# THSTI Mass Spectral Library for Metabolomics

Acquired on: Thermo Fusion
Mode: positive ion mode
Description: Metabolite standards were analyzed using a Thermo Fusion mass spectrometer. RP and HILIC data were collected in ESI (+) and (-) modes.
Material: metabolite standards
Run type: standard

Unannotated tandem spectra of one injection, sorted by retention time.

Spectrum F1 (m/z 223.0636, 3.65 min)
103.0183 25
115.0541 22
179.0238 22
209.0133 100

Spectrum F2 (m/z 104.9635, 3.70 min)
64.0514 4
84.9240 4
86.9935 7
90.9486 7
91.0582 100
95.0469 5
95.0500 26

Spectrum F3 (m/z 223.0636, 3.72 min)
60.0900 48
64.9071 53
82.9103 55
95.8777 60
121.9012 57
166.9358 60
195.1723 57
209.0128 100

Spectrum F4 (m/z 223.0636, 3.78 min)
55.0436 29
75.9616 30
95.1194 27
100.9057 30
104.0217 29
112.8617 31
168.9267 37
172.8327 29
209.0130 100

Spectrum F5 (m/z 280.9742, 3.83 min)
107.0500 4
137.0600 100
163.0395 17
192.9960 3
208.9919 4
209.9619 6
224.9862 12
227.0016 4
227.9732 9

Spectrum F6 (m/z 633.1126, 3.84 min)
237.0071 6
255.0180 16
273.0303 5
341.0358 3
356.0209 8
371.0440 11
374.0342 4
384.0186 4
389.0547 19
399.0392 50
417.0497 100
418.0537 6
435.0638 4

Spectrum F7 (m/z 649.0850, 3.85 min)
163.0409 35
164.0474 20
208.9913 8
224.9862 4
242.9971 4
252.9580 3
252.9823 100
359.0241 5
371.0216 19
371.9930 40
387.0168 56
388.0225 4
415.0116 35
416.0177 4

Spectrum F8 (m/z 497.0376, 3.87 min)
53.9085 8
60.0243 8
69.0309 8
95.8900 8
106.0273 9
123.1552 9
163.0402 51
224.9859 11
252.9798 100
309.0413 10
371.0234 12
371.9959 34
387.0198 33
415.0153 15

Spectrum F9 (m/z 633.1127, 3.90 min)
137.0364 3
237.0086 5
255.0178 21
356.0216 4
371.0460 6
384.0179 4
389.0583 18
399.0388 49
400.8662 3
412.9591 3
417.0494 100
418.0554 6

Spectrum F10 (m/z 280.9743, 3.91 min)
107.0499 3
137.0599 100
150.0278 4
163.0403 15
209.9618 8
218.1989 3
224.9862 12
227.0015 4
227.9730 6
242.9961 3

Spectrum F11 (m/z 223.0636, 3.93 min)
73.0094 73
91.0582 90
92.0632 65
95.9595 70
129.1425 85
204.7574 88
209.0132 100

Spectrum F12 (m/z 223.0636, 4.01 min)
105.9717 69
123.0842 69
160.0527 70
173.9603 69
209.0125 100

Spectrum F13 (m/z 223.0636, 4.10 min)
57.9276 27
60.8889 25
77.9460 23
153.8551 29
209.0134 100

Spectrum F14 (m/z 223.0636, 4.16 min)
73.0735 41
149.0246 64
183.8422 50
185.1342 45
209.0134 100

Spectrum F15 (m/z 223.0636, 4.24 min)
69.9155 55
82.0117 41
85.9426 43
98.0198 43
209.0131 100

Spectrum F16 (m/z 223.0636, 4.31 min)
53.7472 8
57.3188 8
83.8807 9
92.1682 9
125.7896 12
142.7956 9
173.5219 100
175.3633 9
209.0132 13

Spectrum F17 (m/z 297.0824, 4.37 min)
56.9502 12
106.9196 13
183.7905 13
267.0014 16
283.0313 100

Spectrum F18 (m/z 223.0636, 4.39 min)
72.0211 68
126.9806 69
138.9981 64
209.0123 100

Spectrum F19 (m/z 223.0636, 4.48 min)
53.0525 26
55.9505 24
57.0359 25
68.9479 28
171.8543 27
172.0222 27
178.0512 100
178.9466 27

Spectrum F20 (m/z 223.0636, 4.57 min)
58.0632 84
65.0398 96
142.1239 87
144.1087 100

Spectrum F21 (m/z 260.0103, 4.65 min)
83.0498 4
116.0628 7
132.0817 3
144.0573 24
162.0677 100
163.0721 5
216.9700 12
225.2342 3
230.9853 6
242.9859 14
250.9514 3
260.0117 7

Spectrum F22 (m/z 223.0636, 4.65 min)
52.9656 50
121.9693 53
147.9664 51
192.8694 56
207.1681 58
209.0126 100

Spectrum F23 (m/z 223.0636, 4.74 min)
52.8884 11
57.4322 12
81.4323 13
85.4986 12
89.5832 12
102.9319 12
115.3181 12
141.7074 11
157.5648 16
173.4312 13
173.5228 100
184.4434 12
209.0126 24

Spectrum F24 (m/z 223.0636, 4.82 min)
65.9018 57
85.8926 57
97.0142 61
156.1542 62
180.8009 60
182.7821 58
195.8956 67
196.9351 67
209.0135 100
212.8866 64

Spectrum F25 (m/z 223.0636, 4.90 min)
58.9521 42
102.8921 52
118.0104 49
118.1352 46
209.0132 100

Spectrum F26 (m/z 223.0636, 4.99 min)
55.0335 73
74.9049 70
123.1277 76
126.0294 80
132.8473 73
149.0245 100
211.9565 73

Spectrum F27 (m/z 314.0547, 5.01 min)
154.0188 35
156.0342 9
164.0709 100
170.0132 18
170.9981 7
172.0284 64
173.0127 7
174.0453 35
188.0245 30
189.0084 29
190.0401 7
200.0234 60
201.0082 6
216.0564 6
218.0340 83
222.1499 6
270.0665 10

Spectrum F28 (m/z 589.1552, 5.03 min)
189.0087 7
200.0231 18
218.0338 60
236.0461 4
252.0564 11
268.0494 19
270.0653 19
286.0603 25
288.0779 10
314.0550 95
332.0657 100

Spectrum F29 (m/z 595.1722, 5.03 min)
206.0403 100
298.0907 4
320.0728 99
321.0767 3

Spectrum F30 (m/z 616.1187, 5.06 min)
189.0083 16
200.0243 16
218.0339 100
243.1889 11
249.0643 12
261.9266 13
268.0507 22
270.0669 15
285.6930 11
286.0617 20
314.0555 80
328.1129 12
332.0648 74
342.0560 19
387.1134 13
466.2390 13
545.0775 11
553.5009 11

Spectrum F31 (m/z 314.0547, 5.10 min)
56.0287 10
164.0709 100
172.0292 19
183.9915 10
187.1665 11
200.0244 22
201.0083 12
218.0355 15
228.8501 11
234.2984 12

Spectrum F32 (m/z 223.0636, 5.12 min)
55.7730 24
73.4649 21
76.8406 24
95.4474 24
110.6528 25
119.7043 26
140.2451 24
140.3779 22
157.4642 23
173.5182 100
173.5275 57
209.0131 39

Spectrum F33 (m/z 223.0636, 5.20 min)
50.6027 11
52.3800 12
54.1934 11
56.3062 11
68.3428 11
68.3584 12
79.7026 11
82.1433 10
87.3169 12
114.6202 12
122.0194 12
128.4152 13
173.5228 100
173.6491 12
183.7499 13
209.0123 13

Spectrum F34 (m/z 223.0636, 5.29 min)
106.0366 74
156.0140 73
192.1897 100
208.0107 72
209.0124 99

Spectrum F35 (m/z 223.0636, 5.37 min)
56.9825 100
62.0509 77
97.0655 86
114.0082 86
135.0455 84
213.2244 100
214.0739 80

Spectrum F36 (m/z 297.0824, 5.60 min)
55.0695 20
127.8356 20
212.9582 23
266.9999 33
279.1263 22
283.0327 100

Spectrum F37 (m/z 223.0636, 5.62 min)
81.8855 92
116.0578 100
141.9920 95
169.1194 82
206.8723 98
218.1301 93

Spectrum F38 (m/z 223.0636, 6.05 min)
84.9604 35
135.0452 100
149.0239 31
149.0608 43
209.0122 39
219.7869 27

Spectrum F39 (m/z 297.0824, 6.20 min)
55.9991 43
92.8735 54
128.0072 52
169.2153 48
259.9730 52
267.0014 61
283.0319 100

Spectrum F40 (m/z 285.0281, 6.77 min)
84.9603 5
137.0600 31
138.0642 10
177.0234 3
177.8859 4
195.0331 100
213.0436 70
224.0001 4
242.0107 10
257.0355 16
275.0458 15

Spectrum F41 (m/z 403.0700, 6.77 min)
177.0235 7
180.0110 10
193.0183 3
195.0331 100
198.0201 17
213.0436 63
224.0002 4
231.0554 3
239.0226 15
242.0099 15
257.0338 46
275.0439 24

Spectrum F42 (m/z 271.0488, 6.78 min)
64.9407 18
88.9534 24
92.0319 19
103.9789 21
137.0607 28
138.0644 19
180.9041 22
195.0346 100
199.0267 61
213.0447 39
228.7554 19

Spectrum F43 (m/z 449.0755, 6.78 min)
180.0107 8
194.9758 19
195.0332 43
198.0215 7
208.9896 32
213.0437 67
239.0248 26
257.0334 100
267.0199 16
275.0441 43
300.0095 8
313.0159 57
315.0340 9
341.0139 27
358.0159 15
359.0244 20
387.9899 8
403.0742 18

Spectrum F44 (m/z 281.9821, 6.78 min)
58.0732 5
61.8878 5
68.0891 5
96.0756 5
134.0975 24
137.0600 100
192.9874 6
192.9949 34
194.9742 81
195.0509 5
198.9706 28
208.9897 48
212.9848 49
236.0175 7

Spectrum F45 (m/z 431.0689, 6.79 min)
50.0567 4
66.9698 4
67.9662 4
100.0145 4
189.9990 6
227.0291 100
233.9877 45
249.0109 30
291.8741 5
304.1600 4
420.8110 4

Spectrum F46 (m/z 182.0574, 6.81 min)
84.9600 48
90.9484 5
111.0449 5
122.0371 6
137.0600 100
149.0245 5

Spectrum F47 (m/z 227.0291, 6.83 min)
65.9689 5
157.9925 6
176.0021 44
183.8546 5
194.0126 100
195.0169 7
198.0069 7
198.0440 8
212.0248 33

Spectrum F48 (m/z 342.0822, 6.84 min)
69.0816 5
137.0607 5
178.0364 17
194.0135 6
196.0458 100
271.0832 6
272.7859 5
283.0713 7
284.0550 9
288.7788 4
296.0800 7
297.0627 6
309.0477 28
310.0350 27
324.0732 7
327.0618 8
328.0233 6
328.0424 30

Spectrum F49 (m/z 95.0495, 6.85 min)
50.0426 5
95.0494 100

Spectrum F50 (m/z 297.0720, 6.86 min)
68.9774 12
96.9217 10
101.0117 12
106.0878 10
132.9316 11
158.0028 11
178.0362 21
196.0455 100
280.0456 75
283.0334 51

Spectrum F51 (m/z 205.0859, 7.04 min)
84.9605 8
116.0497 100
117.0536 11
138.1490 6
144.0451 9
147.9511 5
172.0395 89
173.0443 29
190.0512 30

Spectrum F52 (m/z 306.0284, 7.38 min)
200.0041 9
218.0127 71
219.1761 4
236.0233 100
254.0354 8

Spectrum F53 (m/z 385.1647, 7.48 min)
97.9916 12
116.0022 12
134.0126 4
144.0335 4
160.0646 5
184.0646 6
186.0803 25
204.0909 46
212.0596 10
222.1014 5
230.0702 100
231.0737 4
244.0858 3
248.0808 64

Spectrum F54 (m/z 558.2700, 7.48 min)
186.0804 5
204.0909 9
212.0595 12
230.0703 100
244.0858 3
248.0808 65
272.0807 10
290.0915 6
297.1488 17
315.1599 5
343.1546 9
385.1651 68
386.1685 4
403.1756 11

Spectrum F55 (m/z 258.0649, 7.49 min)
95.1004 4
97.9916 100
116.0022 73
126.0235 5
130.0328 4
134.0128 32
142.0551 16
144.0336 25
160.0658 17
162.0446 13
184.0661 22
186.0805 28
202.0766 17
204.0909 48
222.1019 4
230.0721 16
245.8879 4
248.0827 19

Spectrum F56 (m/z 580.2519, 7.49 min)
252.0521 11
293.0786 4
348.1097 17
366.1212 5
389.1363 7
407.1185 3
407.1470 100
408.1508 6
425.1496 3
521.2055 3

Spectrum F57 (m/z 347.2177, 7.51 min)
51.9946 4
67.9585 4
74.9168 4
86.0973 100
128.1082 48
132.1031 56
151.1690 5
212.2550 5
234.0726 9
272.1709 5
296.7384 5
334.2635 4
344.0083 7

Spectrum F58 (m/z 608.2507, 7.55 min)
80.8873 6
126.0958 6
141.1421 7
199.8527 7
218.0766 100
234.2740 6
339.3191 5
468.7417 6
522.2511 7

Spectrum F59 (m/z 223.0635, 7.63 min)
54.2027 5
57.4910 6
65.3624 6
68.3301 6
73.4289 6
74.8198 6
75.2033 6
152.0797 7
155.9008 8
171.5305 6
172.0408 10
173.5157 17
173.5249 100

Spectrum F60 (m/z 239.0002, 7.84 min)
193.0347 11
211.0453 100
224.9846 41
225.0625 6
229.0558 7

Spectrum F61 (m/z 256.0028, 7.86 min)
54.9770 3
168.1192 4
191.0017 25
209.0124 94
210.0168 14
213.0442 17
227.0229 100
228.0263 9
241.0393 6
245.0350 5
252.2526 4

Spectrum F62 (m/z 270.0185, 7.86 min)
92.9771 6
102.8909 6
107.0499 8
109.0081 7
147.8837 6
148.1218 6
179.9871 53
183.9831 13
191.0029 11
207.9819 100
209.0124 70
210.0070 6
210.0172 19
224.9865 49
225.9931 20
227.0232 77
228.0282 9
242.9962 17

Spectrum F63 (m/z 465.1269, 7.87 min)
53.1160 5
55.7028 5
59.2494 5
68.7754 5
71.3954 6
127.6227 5
128.1925 5
173.5224 100
266.6884 6
403.1785 5
419.0887 25
465.1309 20

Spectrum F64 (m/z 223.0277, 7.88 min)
85.0841 6
94.0657 6
120.0411 7
120.0446 42
160.0776 6
162.0552 56
163.0603 8
172.0403 8
191.0034 35
209.0122 100

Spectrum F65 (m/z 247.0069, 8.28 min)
51.0508 16
78.0069 15
84.9200 18
84.9604 100
129.0232 25
131.0384 33
147.0339 18
149.0494 39
158.9292 87
175.0656 39
176.9392 42

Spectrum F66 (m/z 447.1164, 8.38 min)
111.0063 31
170.0215 100
171.0304 5
172.0383 13
188.0718 3
211.0622 3
212.0693 10
260.0529 29

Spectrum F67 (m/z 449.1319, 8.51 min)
96.1075 4
98.9150 4
111.0055 100
156.0432 6
182.7947 5
183.0304 9
212.0340 5
212.0704 5
226.0484 5
228.0633 80
238.1575 4
242.0445 24
244.0585 52
246.2150 5
252.7396 4
268.8153 5
343.7581 4
449.1378 4

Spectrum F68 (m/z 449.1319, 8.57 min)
73.9191 16
77.9371 15
79.8986 16
111.0055 100
187.0098 15
228.0650 88
242.0441 19
244.0602 75
331.7356 15
357.9119 15

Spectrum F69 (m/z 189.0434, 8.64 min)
84.9605 16
130.0653 100

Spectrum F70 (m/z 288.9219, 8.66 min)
90.9770 15
130.0653 100
200.0011 8
200.9993 3
201.9951 37
202.0166 4
204.0123 13
214.0163 7
215.0148 3
216.0108 30
220.0053 14
232.0272 5
234.0213 28
246.0231 3
260.0224 8
261.0212 3
262.0162 27

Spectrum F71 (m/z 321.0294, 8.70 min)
50.9361 5
66.0258 5
130.0654 100
157.0533 9
162.0630 6
166.8230 5
189.0801 8
201.9969 23
205.0199 10
233.1093 5
248.0025 6

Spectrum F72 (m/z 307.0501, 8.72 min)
65.0014 4
72.9992 4
84.9605 100
130.0667 6
132.1613 4
149.0238 5
188.0397 8
205.0203 29
206.0505 8
213.8575 4
246.0439 79
247.0485 19
251.7953 5
253.7580 5
264.0565 26
274.0397 13

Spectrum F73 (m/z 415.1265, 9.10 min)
58.0478 1
90.9776 2
136.0262 1
162.0693 1
212.0699 1
226.0491 1
244.9049 1
309.0673 4
353.0899 6
354.1013 2
355.0829 1
355.1055 18
356.1118 2
366.1016 2
380.9106 1
383.1052 1
397.1208 2
415.1269 100

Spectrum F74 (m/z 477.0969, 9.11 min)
90.9775 6
259.2999 3
297.1092 3
341.0601 4
357.0558 8
359.0737 18
371.0736 4
373.0896 18
375.0661 29
377.0826 4
389.0816 100
390.0868 6
391.0981 11
